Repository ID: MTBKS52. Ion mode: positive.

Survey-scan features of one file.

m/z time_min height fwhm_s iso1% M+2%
713.208 13.57 4.8e1 7 - -
781.329 13.57 3.3e1 8 70 -
778.830 13.57 2.4e1 7 75 -
272.103 13.57 2.2e1 4 - -
701.481 13.57 2.1e1 6 - -
515.333 13.57 1.8e1 3 - -
617.428 13.57 1.7e1 3 - -
1447.813 13.57 1.6e1 5 - -
1019.470 13.58 5.7e1 6 - -
917.523 13.58 5.3e1 10 - -
893.501 13.58 4.4e1 5 56 -
512.729 13.58 3.4e1 5 - -
578.201 13.59 6.4e1 10 54 -
529.365 13.59 5.8e1 5 - -
510.248 13.59 5.0e1 3 - -
780.338 13.59 3.8e1 6 - -
639.134 13.60 3.0e1 10 - -
443.340 13.60 2.4e1 9 - -
270.605 13.61 4.5e1 6 - -
780.851 13.61 2.9e1 6 - -
538.688 13.61 2.0e1 7 - -
917.540 13.61 3.8e1 6 - -
271.098 13.62 6.4e1 7 39 -
1024.460 13.62 4.1e1 5 - -
186.983 13.62 3.1e1 7 - -
1121.399 13.62 2.6e1 6 - -
291.614 13.63 4.5e1 11 - -
269.104 13.64 2.4e1 9 - -
290.612 13.65 6.6e1 7 - -
145.957 13.66 1.6e1 5 - -
143.961 13.67 4.8e1 7 - -
536.196 13.67 3.5e1 5 - -
101.072 13.67 2.0e1 22 - -
110.019 13.67 2.0e1 5 - -
270.605 13.68 3.2e1 4 - -
158.966 13.68 2.4e1 10 - -
834.629 13.69 2.3e1 5 - -
241.887 13.69 2.2e1 7 - -
685.145 13.69 2.1e1 4 - -
418.244 13.70 2.2e1 4 - -
113.968 13.71 2.1e1 7 - -
223.993 13.71 2.1e1 5 - -
839.569 13.71 2.0e1 4 - -
333.145 13.72 4.9e1 4 - -
377.333 13.72 1.6e1 4 - -
277.221 13.73 8.3e1 4 - -
417.248 13.74 7.2e1 14 - -
607.268 13.74 5.6e1 5 36 -
165.993 13.77 2.5e1 8 - -
113.964 13.77 2.4e1 9 - -
256.922 13.77 1.8e1 3 - -
512.424 13.78 2.7e1 5 - -
241.894 13.78 2.0e1 3 - -
143.965 13.78 5.7e1 8 - -
563.402 13.78 2.5e1 4 - -
790.599 13.78 2.2e1 8 - -
545.398 13.79 4.6e1 4 - -
496.424 13.80 2.4e1 5 - -
115.969 13.81 3.0e1 8 - -
223.990 13.81 2.0e1 5 - -
468.397 13.82 3.0e1 5 - -
101.075 13.82 2.2e1 5 - -
418.255 13.82 1.9e1 8 - -
435.261 13.82 1.8e1 5 - -
280.266 13.83 4.4e1 4 - -
473.356 13.83 2.2e1 4 - -
429.321 13.84 3.4e1 5 - -
284.919 13.84 2.2e1 11 - -
139.990 13.85 8.9e1 39 - -
140.999 13.85 4.1e1 6 - -
424.372 13.85 2.6e1 3 - -
158.968 13.85 2.1e1 4 - -
186.982 13.86 3.0e1 6 - -
145.958 13.86 2.8e1 10 - -
143.963 13.87 6.1e1 13 - -
408.376 13.87 4.7e1 4 - -
245.883 13.87 2.5e1 5 - -
110.021 13.87 2.3e1 17 - -
141.985 13.88 4.5e1 3 - -
144.987 13.88 1.7e1 6 - -
223.994 13.89 1.7e1 6 - -
243.891 13.90 6.1e1 24 - -
101.071 13.90 2.0e1 8 - -
241.890 13.92 2.7e1 4 - -
115.968 13.93 3.2e1 12 - -
142.992 13.94 2.3e1 17 - -
186.986 13.96 3.7e1 8 - -
143.960 14.00 5.6e1 3 - -
599.414 14.00 4.2e1 3 - -
633.423 14.00 2.8e1 4 - -
834.643 14.00 1.6e1 6 - -
184.989 14.01 7.2e1 27 - -
113.019 14.02 3.4e1 30 - -
223.994 14.02 2.5e1 6 - -
110.021 14.02 2.3e1 7 - -
145.961 14.03 2.4e1 4 - -
241.899 14.03 2.0e1 6 - -
182.968 14.04 3.8e1 9 - -
165.993 14.04 1.8e1 6 - -
142.991 14.05 2.3e1 6 - -
790.607 14.05 1.8e1 4 - -
143.965 14.06 6.4e1 8 - -
337.282 14.09 8.2e1 5 - -
112.520 14.10 4.5e1 49 - -
241.894 14.10 2.2e1 3 - -
243.890 14.11 4.7e1 7 - -
223.990 14.11 2.4e1 9 - -
144.990 14.11 1.7e1 5 - -
353.335 14.15 4.9e1 3 - -
374.310 14.15 3.6e1 4 - -
333.158 14.16 7.6e1 4 - -
339.145 14.16 3.5e1 5 31 -
435.079 14.16 3.4e1 2 - -
109.103 14.16 2.9e1 5 - -
223.174 14.16 2.7e1 3 - -
715.312 14.16 2.4e1 4 - -
261.229 14.16 8.6e1 4 - -
332.156 14.16 5.2e1 4 - -
702.540 14.16 2.2e1 5 - -
165.995 14.16 1.9e1 6 - -
277.219 14.17 1.6e1 4 - -
101.073 14.19 2.6e1 16 - -
110.018 14.19 2.2e1 15 - -
658.505 14.19 1.6e1 4 - -
143.964 14.21 5.5e1 5 - -
505.359 14.22 2.9e1 5 - -
811.536 14.22 2.4e1 4 - -
868.325 14.22 2.1e1 6 - -
743.529 14.22 4.9e1 4 - -
273.089 14.22 3.7e1 6 - -
551.437 14.22 3.5e1 5 - -
667.396 14.22 3.5e1 7 - -
765.399 14.22 3.1e1 4 - -
867.339 14.22 2.7e1 3 67 -
742.510 14.23 8.8e1 6 - -
813.402 14.23 8.6e1 5 53 -
273.083 14.23 5.1e1 4 - -
806.404 14.23 3.5e1 7 60 -
769.403 14.23 3.4e1 2 - -
241.889 14.23 2.6e1 4 - -
764.384 14.24 3.3e1 6 - -
186.986 14.24 3.3e1 6 - -
145.958 14.24 2.9e1 6 - -
1096.192 14.24 1.6e1 4 - -
513.399 14.26 1.9e1 6 - -
831.308 14.27 2.6e1 5 - -
489.364 14.27 1.8e1 2 - -
271.197 14.28 7.5e1 8 - -
352.328 14.28 7.3e1 3 - -
765.383 14.28 2.9e1 7 - -
353.270 14.29 3.2e1 4 - -
254.093 14.29 2.5e1 7 - -
386.196 14.29 2.4e1 7 - -
264.249 14.29 2.2e1 3 - -
816.397 14.29 2.1e1 7 - -
813.412 14.30 8.2e1 3 - -
433.248 14.30 6.7e1 5 - -
767.404 14.30 6.1e1 4 - -
355.286 14.30 5.1e1 4 - -
561.342 14.30 2.7e1 2 - -
570.466 14.30 2.1e1 4 - -
573.400 14.31 8.7e1 4 - -
672.440 14.31 8.2e1 3 58 -
263.240 14.31 8.1e1 5 - -
581.407 14.31 7.0e1 3 - -
574.411 14.31 4.5e1 4 29 -
654.425 14.31 1.9e1 4 - -
597.399 14.32 4.4e1 4 - -
233.161 14.32 2.4e1 3 - -
317.223 14.33 3.9e1 4 - -
632.413 14.33 1.6e1 5 - -
143.963 14.33 6.9e1 27 - -
186.982 14.33 3.6e1 4 - -
115.964 14.34 2.8e1 3 - -
223.991 14.35 3.7e1 9 - -
145.956 14.36 2.3e1 4 - -
141.000 14.37 3.8e1 7 - -
142.993 14.37 2.3e1 15 - -
158.970 14.37 1.7e1 6 - -
243.890 14.38 6.0e1 13 - -
112.517 14.38 3.5e1 5 - -
241.887 14.38 2.1e1 6 - -
422.387 14.39 3.3e1 4 - -
466.431 14.39 3.3e1 7 - -
144.986 14.40 1.8e1 3 - -
184.989 14.43 7.3e1 28 - -
245.885 14.43 2.8e1 11 - -
141.988 14.44 4.2e1 11 - -
115.969 14.45 3.0e1 9 - -
223.995 14.45 2.4e1 8 - -
417.255 14.46 1.6e1 6 - -
399.317 14.47 1.6e1 3 - -
510.494 14.48 1.6e1 4 - -
367.197 14.49 7.3e1 3 - -
613.223 14.49 2.9e1 4 - -
352.323 14.49 5.6e1 2 - -
452.412 14.49 2.0e1 4 - -
538.534 14.50 1.9e1 3 - -
466.439 14.50 1.6e1 6 - -
622.638 14.51 1.7e1 5 - -
112.519 14.52 4.3e1 11 - -
613.230 14.52 3.9e1 9 - -
101.073 14.53 3.2e1 13 - -
113.020 14.54 3.2e1 6 - -
145.960 14.55 2.8e1 4 - -
140.997 14.55 4.5e1 15 - -
378.355 14.56 1.6e1 4 - -
542.195 14.57 3.5e1 3 - -
284.915 14.57 2.2e1 4 - -
182.969 14.58 3.4e1 12 - -
331.288 14.58 2.3e1 4 - -
615.224 14.58 2.2e1 9 - -
540.688 14.59 2.3e1 3 - -
480.451 14.59 2.0e1 4 - -
528.341 14.60 4.1e1 6 - -
685.139 14.60 3.6e1 9 - -
579.193 14.60 1.8e1 7 - -
989.541 14.60 1.7e1 3 - -
511.240 14.60 7.8e1 5 - -
987.518 14.60 6.7e1 5 - -
270.602 14.60 6.1e1 7 - -
967.554 14.60 3.8e1 10 - -
948.561 14.60 3.2e1 2 - -
512.733 14.60 2.6e1 7 - -
780.326 14.60 2.2e1 4 - -
686.127 14.60 1.6e1 4 - -
290.616 14.61 6.9e1 7 - -
1022.486 14.61 5.0e1 4 - -
502.737 14.61 2.9e1 4 - -
614.236 14.61 2.4e1 6 - -
1024.479 14.61 2.2e1 7 - -
1022.472 14.62 5.6e1 9 - -
1023.462 14.62 4.9e1 7 - -
291.611 14.62 3.3e1 4 - -
988.537 14.62 3.1e1 10 - -
948.544 14.62 2.9e1 8 - -
165.994 14.62 2.4e1 15 - -
1077.375 14.62 1.9e1 6 - -
538.708 14.62 1.6e1 3 - -
506.267 14.63 7.9e1 20 - -
502.227 14.63 6.3e1 9 - -
578.205 14.63 4.4e1 6 - -
144.984 14.63 2.3e1 6 - -
562.532 14.64 2.0e1 7 - -
511.232 14.65 7.0e1 4 64 -
947.539 14.65 6.0e1 8 - -
503.229 14.65 4.3e1 8 - -
1121.408 14.65 2.5e1 5 - -
536.194 14.66 3.9e1 7 - -
433.245 14.66 3.9e1 8 - -
291.617 14.66 2.8e1 6 - -
514.319 14.66 1.7e1 5 - -
454.433 14.66 1.6e1 5 - -
467.272 14.66 8.0e1 6 - -
270.606 14.66 4.7e1 4 - -
304.981 14.66 2.5e1 6 - -
1318.680 14.67 8.7e1 3 - -
724.393 14.67 6.8e1 3 - -
987.537 14.67 6.4e1 13 - -
367.632 14.67 6.1e1 2 - -
588.256 14.67 5.4e1 3 74 -
636.314 14.67 4.7e1 4 - -
521.236 14.67 2.5e1 4 - -
1019.469 14.67 2.4e1 5 - -
338.346 14.67 1.6e1 6 - -
668.358 14.68 7.6e1 4 - -
542.192 14.68 4.5e1 9 - -
528.334 14.68 3.2e1 6 - -
830.401 14.68 2.8e1 3 - -
873.364 14.68 2.3e1 5 - -
493.213 14.68 2.0e1 5 - -
291.121 14.68 1.7e1 13 - -
543.201 14.69 3.0e1 5 - -
529.393 14.70 8.4e1 7 - -
726.487 14.70 7.0e1 5 - -
141.982 14.70 4.4e1 4 - -
608.618 14.70 1.8e1 7 - -
537.187 14.71 4.3e1 4 - -
566.579 14.71 3.1e1 9 - -
530.403 14.71 2.8e1 4 - -
512.227 14.71 2.7e1 4 67 -
540.698 14.71 2.3e1 3 - -
604.585 14.71 1.8e1 5 - -
633.433 14.71 2.3e1 4 - -
727.495 14.72 3.1e1 9 - -
539.700 14.72 2.3e1 8 - -
989.515 14.72 1.9e1 5 - -
578.204 14.73 3.7e1 4 54 -
470.475 14.73 1.6e1 5 - -
494.475 14.74 2.0e1 7 - -
509.496 14.74 1.6e1 4 - -
383.205 14.74 1.6e1 3 - -
511.227 14.75 4.0e1 5 - -
578.575 14.75 2.5e1 5 - -
524.532 14.75 2.2e1 8 - -
592.586 14.75 2.2e1 7 - -
646.625 14.75 1.9e1 10 - -
510.512 14.75 1.7e1 5 - -
578.196 14.76 3.3e1 7 - -
466.441 14.76 2.8e1 10 40 -
284.911 14.76 2.5e1 4 - -
673.442 14.76 2.4e1 6 - -
496.495 14.76 2.0e1 2 - -
564.568 14.76 1.8e1 5 - -
543.207 14.76 2.3e1 3 - -
550.541 14.76 2.0e1 3 - -
560.536 14.76 1.9e1 3 - -
467.271 14.77 5.9e1 3 - -
620.611 14.77 2.0e1 6 - -
243.893 14.78 5.9e1 8 - -
480.461 14.78 1.7e1 8 - -
618.611 14.79 2.6e1 12 - -
636.645 14.79 2.1e1 5 - -
664.686 14.79 1.8e1 9 - -
141.000 14.80 4.1e1 9 - -
538.535 14.80 2.3e1 8 - -
283.292 14.81 2.1e1 3 - -
726.501 14.82 3.7e1 3 - -
536.530 14.82 2.8e1 5 - -
522.506 14.82 2.4e1 9 - -
608.634 14.82 2.1e1 4 - -
528.340 14.82 2.1e1 4 - -
186.983 14.82 3.7e1 2 - -
537.195 14.82 2.4e1 6 - -
851.555 14.83 2.1e1 3 - -
117.965 14.83 1.7e1 2 - -
455.235 14.83 1.7e1 4 - -
223.998 14.84 2.9e1 4 - -
641.131 14.84 2.6e1 6 - -
620.625 14.84 2.6e1 7 - -
578.210 14.84 2.5e1 3 - -
602.572 14.84 1.9e1 5 - -
536.190 14.84 1.8e1 7 - -
540.212 14.85 4.3e1 4 - -
494.486 14.85 2.6e1 4 - -
548.528 14.85 2.3e1 5 - -
497.495 14.85 1.8e1 5 - -
243.888 14.86 7.3e1 4 23 55
182.188 14.86 2.0e1 5 - -
546.500 14.86 1.7e1 4 - -
144.988 14.87 2.2e1 3 - -
600.564 14.87 1.7e1 3 - -
182.967 14.87 4.1e1 7 - -
578.568 14.87 2.7e1 4 - -
576.561 14.87 1.9e1 6 - -
594.603 14.88 3.0e1 10 - -
520.491 14.89 2.7e1 6 - -
165.996 14.89 2.3e1 3 - -
615.421 14.89 1.6e1 4 - -
646.636 14.90 2.0e1 6 - -
484.502 14.90 1.9e1 4 - -
468.474 14.90 1.8e1 3 - -
521.502 14.90 1.7e1 4 - -
245.887 14.91 4.3e1 4 - -
604.584 14.91 2.8e1 5 - -
453.789 14.91 2.1e1 3 - -
609.612 14.91 1.6e1 5 - -
581.601 14.92 1.9e1 4 - -
609.628 14.92 1.7e1 5 - -
256.927 14.92 1.6e1 6 - -
141.983 14.93 7.3e1 11 - -
543.206 14.93 4.8e1 3 - -
564.545 14.93 2.8e1 3 - -
562.535 14.93 2.6e1 5 - -
662.660 14.93 2.3e1 5 - -
560.532 14.93 2.3e1 5 - -
606.597 14.93 3.1e1 11 - -
967.566 14.93 2.2e1 10 - -
494.476 14.94 3.0e1 8 - -
632.627 14.94 2.9e1 6 - -
286.915 14.94 2.2e1 9 - -
508.287 14.95 4.1e1 5 - -
536.525 14.95 3.8e1 4 - -
145.959 14.95 3.8e1 10 - -
291.612 14.95 1.8e1 4 - -
380.340 14.95 1.7e1 7 - -
186.984 14.96 4.8e1 3 - -
636.656 14.96 2.6e1 8 - -
525.531 14.96 1.7e1 9 - -
142.993 14.97 3.1e1 17 - -
644.617 14.97 1.7e1 5 - -
508.503 14.98 3.4e1 3 - -
685.136 14.98 2.2e1 8 - -
607.587 14.98 2.0e1 5 - -
117.962 14.98 2.6e1 9 - -
588.551 14.98 1.7e1 8 - -
395.371 14.98 1.6e1 4 - -
239.241 14.99 2.8e1 4 - -
578.210 14.99 1.6e1 6 - -
182.969 15.00 5.6e1 10 - -
263.244 15.00 5.4e1 4 - -
270.092 15.00 4.3e1 4 - -
466.271 15.00 3.9e1 5 - -
505.260 15.01 7.2e1 9 - -
542.222 15.01 5.6e1 4 - -
335.172 15.01 3.1e1 3 - -
682.165 15.01 3.1e1 8 - -
110.018 15.01 2.2e1 11 - -
313.910 15.01 1.7e1 5 - -
578.567 15.02 4.3e1 4 - -
